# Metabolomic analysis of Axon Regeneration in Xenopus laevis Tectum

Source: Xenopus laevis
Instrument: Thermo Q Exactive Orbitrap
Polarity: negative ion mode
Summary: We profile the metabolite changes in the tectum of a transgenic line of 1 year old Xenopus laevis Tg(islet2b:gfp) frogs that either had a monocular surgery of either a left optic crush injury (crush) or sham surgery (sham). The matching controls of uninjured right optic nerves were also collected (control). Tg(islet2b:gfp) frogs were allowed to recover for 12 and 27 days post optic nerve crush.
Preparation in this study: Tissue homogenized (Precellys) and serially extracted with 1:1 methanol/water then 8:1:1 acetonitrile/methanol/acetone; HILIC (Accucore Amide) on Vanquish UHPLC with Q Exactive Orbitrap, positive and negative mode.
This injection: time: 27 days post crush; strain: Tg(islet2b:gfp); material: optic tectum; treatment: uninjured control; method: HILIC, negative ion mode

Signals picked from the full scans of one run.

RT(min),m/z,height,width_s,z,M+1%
5.75,100.0029,2.8e4,4,-,-
5.75,213.0710,2.7e4,4,-,-
5.75,238.0932,2.7e4,4,-,-
5.75,146.0451,2.7e4,7,-,-
5.75,92.0333,2.6e4,7,-,-
5.75,229.0660,2.6e4,4,-,-
5.75,140.9119,2.6e4,5,-,-
5.75,308.9167,2.6e4,9,-,-
5.75,321.2109,2.5e4,4,-,-
5.75,224.0773,2.5e4,9,-,-
5.75,219.0905,2.5e4,8,-,-
5.75,367.0570,2.5e4,7,-,-
5.75,261.9144,2.4e4,7,-,-
5.75,94.9239,2.4e4,7,-,-
5.75,182.9880,2.3e4,7,-,-
5.75,163.8967,2.3e4,8,-,-
5.75,275.0076,2.3e4,15,-,-
5.75,257.9193,2.2e4,8,-,-
5.75,245.0974,2.2e4,5,-,-
5.75,183.8974,2.2e4,8,-,-
5.75,126.9040,2.2e4,6,-,-
5.75,328.1283,2.2e4,5,-,-
5.75,262.9765,2.2e4,6,-,-
5.75,88.0028,2.0e4,7,-,-
5.75,194.9239,2.0e4,6,-,-
5.75,209.0615,2.0e4,5,-,-
5.75,149.0543,2.0e4,10,-,-
5.75,160.9540,2.0e4,6,-,-
5.75,161.9177,2.0e4,4,-,-
5.75,159.9462,1.9e4,7,-,-
5.75,131.0341,1.9e4,6,-,-
5.75,187.9414,1.9e4,9,-,-
5.75,260.9165,1.9e4,3,-,-
5.75,191.9191,1.9e4,6,-,-
5.75,128.0343,1.8e4,7,-,-
5.75,246.0929,1.8e4,10,-,-
5.75,332.9223,1.8e4,7,-,-
5.75,442.8946,1.8e4,10,-,-
5.75,105.9594,1.8e4,6,-,-
5.75,137.0054,1.8e4,7,-,-
5.75,254.9058,1.7e4,4,-,-
5.75,193.8148,1.7e4,10,-,-
5.75,168.9888,1.7e4,7,-,-
5.75,164.8993,1.6e4,12,-,-
5.75,306.0779,1.6e4,13,-,-
5.75,173.8684,1.6e4,9,-,-
5.75,202.9286,1.6e4,6,-,-
5.75,286.8618,1.6e4,10,-,-
5.75,165.0005,1.6e4,12,-,-
5.75,254.1068,1.5e4,13,-,-
5.75,789.5058,1.5e4,8,-,-
5.75,179.0555,1.5e4,9,-,-
5.75,196.9013,1.5e4,6,-,-
5.75,226.0488,1.5e4,9,-,-
5.75,188.8971,1.5e4,12,-,-
5.75,135.0191,1.5e4,10,-,-
5.75,110.9990,1.5e4,16,-,-
5.75,187.9262,1.5e4,8,-,-
5.75,186.9177,1.4e4,10,-,-
5.75,150.8859,1.4e4,7,-,-
5.75,149.9360,1.4e4,10,-,-
5.75,127.8964,1.4e4,14,-,-
5.75,169.8733,1.4e4,14,-,-
5.75,251.8855,1.3e4,12,-,-
5.75,322.8935,1.3e4,13,-,-
5.75,284.0385,1.3e4,9,-,-
5.75,236.0871,1.3e4,13,-,-
5.75,87.7236,1.2e4,5,-,-
5.75,298.0968,1.2e4,9,-,-
5.75,314.1128,1.2e4,7,-,-
5.75,183.0043,1.2e4,10,-,-
5.75,432.8658,1.2e4,9,-,-
5.75,121.0034,1.2e4,12,-,-
5.75,120.9268,1.1e4,12,-,-
5.75,87.7225,1.1e4,5,-,-
5.75,188.9492,1.1e4,13,-,-
5.75,158.9778,1.1e4,13,-,-
5.75,245.9475,1.1e4,10,-,-
5.75,330.9640,1.0e4,14,-,-
5.75,293.0897,1.0e4,12,-,-
5.75,165.0217,1.0e4,6,-,-
5.75,247.8904,1.0e4,10,-,-
5.75,310.9315,1.0e4,16,-,-
5.75,118.9318,1.0e4,16,-,-
5.75,300.0971,1.0e4,13,-,-
5.75,164.1016,9.6e3,9,-,-
5.75,423.2077,9.3e3,15,-,-
5.75,176.9127,9.0e3,3,-,-
5.75,366.8752,8.8e3,13,-,-
5.75,277.0045,8.7e3,14,-,-
5.75,158.9747,8.5e3,16,-,-
5.75,239.9036,8.0e3,9,-,-
5.75,197.9628,8.0e3,16,-,-
5.75,259.9633,8.0e3,9,-,-
5.75,217.0298,7.9e3,13,-,-
5.75,384.1613,7.7e3,10,-,-
5.75,224.0329,7.7e3,9,-,-
5.75,203.9469,7.6e3,9,-,-
5.80,186.1031,9.3e4,4,-,-
5.80,218.9632,7.7e4,16,-,-
